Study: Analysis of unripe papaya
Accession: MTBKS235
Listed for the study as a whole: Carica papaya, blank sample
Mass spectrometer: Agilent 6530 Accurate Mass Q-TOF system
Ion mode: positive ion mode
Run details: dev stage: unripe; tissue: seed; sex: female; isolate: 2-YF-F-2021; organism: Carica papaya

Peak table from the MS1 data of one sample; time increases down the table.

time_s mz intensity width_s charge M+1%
2522 238.178 1.6e3 8 - -
2525 270.169 1.3e3 16 - -
2529 419.312 1.3e3 8 - -
2530 228.195 1.6e3 4 - -
2532 270.166 1.4e3 2 - -
2534 172.097 2.3e3 19 - -
2534 228.194 1.7e3 13 - -
2535 270.166 1.2e3 3 - -
2536 238.177 1.3e3 3 - -
2537 172.094 1.9e3 4 - -
2538 338.339 1.3e3 4 - -
2539 182.960 1.6e3 6 - -
2544 114.090 1.5e3 40 - -
2545 172.096 1.7e3 17 - -
2547 141.112 1.3e3 9 - -
2549 228.191 1.3e3 6 - -
2553 171.147 1.6e3 8 - -
2553 184.965 1.4e3 2 - -
2555 130.049 1.2e3 13 - -
2556 184.961 2.0e3 3 - -
2556 185.064 2.0e3 15 - -
2557 266.014 1.4e3 17 - -
2557 267.011 1.4e3 5 - -
2557 242.999 1.3e3 4 - -
2558 152.035 3.4e3 23 - -
2558 297.939 1.2e3 7 - -
2558 170.048 1.6e3 13 - -
2559 267.014 1.2e3 1 - -
2559 297.941 1.7e3 7 - -
2559 296.940 2.4e3 10 - -
2559 184.964 2.3e3 6 - -
2559 68.982 1.8e3 14 - -
2560 153.032 2.8e3 25 - -
2560 298.939 1.4e3 9 - -
2560 337.965 1.8e3 13 - -
2560 66.019 2.4e3 17 - -
2560 268.948 1.4e3 4 - -
2560 282.029 1.6e3 4 - -
2561 128.023 2.9e3 28 - -
2561 282.026 1.8e3 6 - -
2562 267.012 1.6e3 8 - -
2562 268.944 1.5e3 13 - -
2562 243.000 1.5e3 12 - -
2562 239.966 2.0e3 3 - -
2562 184.968 2.2e3 4 - -
2562 312.917 1.3e3 3 - -
2562 129.021 2.4e3 24 - -
2562 183.962 2.2e3 17 - -
2562 241.998 1.4e3 5 - -
2563 241.001 3.1e3 18 - -
2563 110.092 1.2e3 25 - -
2564 382.919 1.2e3 2 - -
2564 169.050 2.2e3 20 - -
2565 144.980 1.7e3 34 - -
2565 170.046 1.5e3 2 - -
2566 312.918 1.9e3 19 - -
2566 282.027 1.5e3 5 - -
2567 185.065 1.6e3 3 - -
2567 184.977 2.0e3 3 - -
2567 257.935 1.6e3 2 - -
2568 184.974 2.2e3 2 - -
2570 200.936 1.3e3 6 - -
2570 185.065 1.5e3 12 - -
2571 256.978 1.9e3 23 - -
2572 143.957 2.4e3 33 - -
2573 184.981 2.5e3 19 - -
2573 172.094 1.2e3 11 - -
2574 328.896 1.4e3 15 - -
2574 257.940 1.8e3 7 - -
2574 152.037 1.4e3 2 - -
2575 99.968 2.4e3 26 - -
2575 152.036 2.2e3 9 - -
2577 241.000 1.5e3 2 - -
2577 255.938 1.3e3 9 - -
2577 240.961 1.2e3 2 - -
2579 200.936 1.3e3 15 - -
2580 261.107 1.4e3 19 - -
2580 199.939 1.4e3 12 - -
2580 167.011 1.2e3 11 - -
2580 232.889 1.2e3 5 - -
2583 105.952 1.2e3 7 - -
2584 140.960 1.8e3 13 - -
2585 114.090 1.2e3 11 - -
2586 169.049 1.2e3 9 - -
2586 224.987 1.2e3 10 - -
2589 261.106 1.6e3 6 - -
2591 184.982 1.6e3 10 - -
2591 118.086 1.2e3 18 - -
2593 146.981 1.2e3 3 - -
2596 129.020 1.2e3 3 - -
2596 261.109 1.4e3 10 - -
2597 182.966 2.0e3 9 - -
2597 239.965 2.1e3 11 - -
2598 198.939 3.1e3 21 - -
2599 214.917 2.0e3 6 - -
2599 255.939 1.5e3 20 - -
2599 129.021 1.3e3 3 - -
2600 140.961 1.9e3 16 - -
2601 198.938 2.7e3 2 - -
2603 146.980 1.5e3 16 - -
